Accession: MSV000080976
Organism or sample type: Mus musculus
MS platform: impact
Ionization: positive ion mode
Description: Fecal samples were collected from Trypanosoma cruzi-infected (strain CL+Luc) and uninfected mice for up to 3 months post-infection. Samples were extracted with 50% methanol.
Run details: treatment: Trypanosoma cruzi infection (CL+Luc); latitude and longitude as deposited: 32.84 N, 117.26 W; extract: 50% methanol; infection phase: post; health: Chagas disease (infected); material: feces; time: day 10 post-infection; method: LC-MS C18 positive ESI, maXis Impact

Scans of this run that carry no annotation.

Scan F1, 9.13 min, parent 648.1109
87.0510(35%)
99.0873(33%)
117.0968(100%)
133.0912(65%)
144.0824(36%)
175.1376(72%)
177.1183(55%)
233.1801(30%)
331.2083(28%)
389.2527(66%)
391.2346(36%)
432.2704(34%)
447.2926(76%)
463.2886(33%)
519.3370(29%)
535.3460(36%)
563.3754(35%)
621.4201(36%)
623.4000(32%)
644.7570(71%)
645.0867(87%)
645.4240(51%)

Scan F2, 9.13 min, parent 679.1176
87.0515(6%)
115.0813(5%)
117.0969(14%)
133.0901(5%)
144.0830(4%)
175.1377(8%)
177.1174(6%)
313.2038(5%)
331.2104(4%)
389.2530(10%)
447.2932(14%)
455.2785(4%)
481.2586(5%)
505.3357(9%)
513.3140(4%)
542.3406(4%)
563.3787(8%)
571.3583(4%)
621.4161(7%)
655.3904(6%)
677.4117(9%)
679.1143(100%)

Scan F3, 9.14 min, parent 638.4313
87.0509(11%)
108.0930(5%)
115.0817(9%)
117.0975(21%)
133.0922(8%)
157.1256(8%)
175.1383(15%)
177.1173(9%)
233.1772(7%)
331.2124(7%)
363.1600(5%)
389.2527(10%)
447.2942(14%)
505.3373(10%)
512.3140(6%)
563.3743(7%)
621.4124(6%)
634.7526(22%)
635.0869(100%)
635.4233(76%)
635.7601(33%)
636.0890(12%)

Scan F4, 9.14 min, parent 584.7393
115.0809(37%)
117.0976(53%)
133.0906(40%)
157.1071(26%)
157.1255(29%)
175.1387(54%)
233.1801(32%)
301.1608(40%)
319.1758(36%)
331.2134(40%)
377.2155(34%)
389.2542(100%)
447.2970(96%)
448.2917(26%)
505.3366(43%)
519.3298(30%)
563.3745(38%)
581.3776(33%)
581.7160(44%)
582.0511(51%)
582.3710(88%)
582.8653(51%)

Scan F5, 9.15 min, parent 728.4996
99.0867(2%)
115.0810(2%)
117.0972(6%)
133.0918(2%)
157.1089(3%)
157.1272(2%)
175.1387(5%)
186.1293(3%)
233.1786(3%)
313.2027(2%)
371.2436(2%)
389.2531(6%)
447.2942(8%)
448.3012(2%)
505.3365(8%)
506.3372(2%)
563.3786(6%)
564.3805(2%)
621.4186(5%)
622.4218(2%)
679.4613(4%)
728.4999(100%)

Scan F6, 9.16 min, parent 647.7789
99.0865(30%)
115.0814(37%)
117.0972(100%)
133.0919(32%)
157.1274(37%)
175.1383(63%)
233.1788(28%)
313.1974(31%)
331.2110(29%)
371.2426(32%)
382.2354(31%)
389.2525(59%)
393.2136(31%)
447.2938(61%)
451.2577(29%)
505.3341(45%)
563.3754(64%)
621.4175(34%)
625.3760(30%)
644.4146(29%)
644.7555(70%)
645.0914(41%)

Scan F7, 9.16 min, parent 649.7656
99.0874(6%)
115.0823(5%)
117.0975(13%)
133.0913(9%)
157.1270(5%)
175.1387(9%)
177.1163(6%)
186.1312(4%)
313.2046(4%)
389.2527(9%)
393.2138(4%)
433.2802(5%)
447.2940(11%)
505.3390(12%)
563.3797(7%)
567.3398(4%)
621.4202(6%)
625.3756(4%)
646.7467(5%)
647.0765(4%)
647.7286(5%)
649.7651(100%)

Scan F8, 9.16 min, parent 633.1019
87.0513(44%)
115.0820(29%)
117.0975(100%)
133.0910(59%)
157.1280(31%)
175.1384(68%)
177.1175(38%)
233.1789(27%)
389.2544(53%)
419.2657(34%)
447.2924(65%)
449.2752(37%)
477.3067(29%)
505.3344(46%)
535.3465(33%)
551.3419(25%)
563.3705(37%)
621.4178(36%)
630.0814(66%)
630.4155(77%)
630.7533(42%)
631.0848(41%)

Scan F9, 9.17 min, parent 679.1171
115.0810(5%)
117.0967(15%)
133.0903(8%)
144.0840(6%)
175.1370(10%)
177.1169(7%)
186.1283(5%)
233.1784(6%)
351.2312(5%)
389.2545(11%)
426.2585(5%)
447.2968(13%)
455.2771(6%)
481.2630(5%)
505.3292(12%)
542.3358(5%)
563.3792(12%)
621.4157(8%)
622.4214(5%)
655.3887(6%)
677.4099(13%)
679.1145(100%)

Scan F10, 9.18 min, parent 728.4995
99.0875(3%)
115.0812(2%)
117.0975(7%)
133.0916(2%)
157.1080(2%)
157.1284(3%)
175.1375(5%)
186.1292(3%)
233.1792(3%)
313.2013(2%)
331.2128(3%)
389.2533(6%)
447.2956(8%)
448.2964(2%)
505.3377(7%)
506.3380(2%)
563.3782(6%)
564.3804(2%)
621.4204(5%)
622.4247(2%)
679.4622(5%)
728.4994(100%)

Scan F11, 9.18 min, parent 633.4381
87.0517(27%)
99.0872(36%)
117.0974(100%)
133.0910(27%)
157.1275(41%)
175.1373(70%)
177.1171(35%)
233.1783(30%)
331.2136(25%)
349.1830(31%)
371.2426(29%)
389.2502(66%)
447.2929(81%)
448.2955(26%)
505.3317(61%)
563.3724(38%)
581.3489(25%)
621.4219(47%)
630.0802(32%)
630.4174(48%)
630.7512(28%)
631.9088(29%)

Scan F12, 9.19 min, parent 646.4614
115.0819(23%)
117.0975(74%)
133.0930(35%)
175.1384(51%)
233.1785(23%)
313.2024(23%)
331.2130(21%)
389.2524(48%)
393.2150(30%)
411.2469(21%)
447.2946(66%)
498.3109(29%)
505.3354(51%)
563.3783(41%)
567.3355(24%)
620.7502(22%)
621.4208(30%)
625.3773(35%)
643.4046(29%)
644.0873(88%)
644.4197(100%)
644.7600(98%)
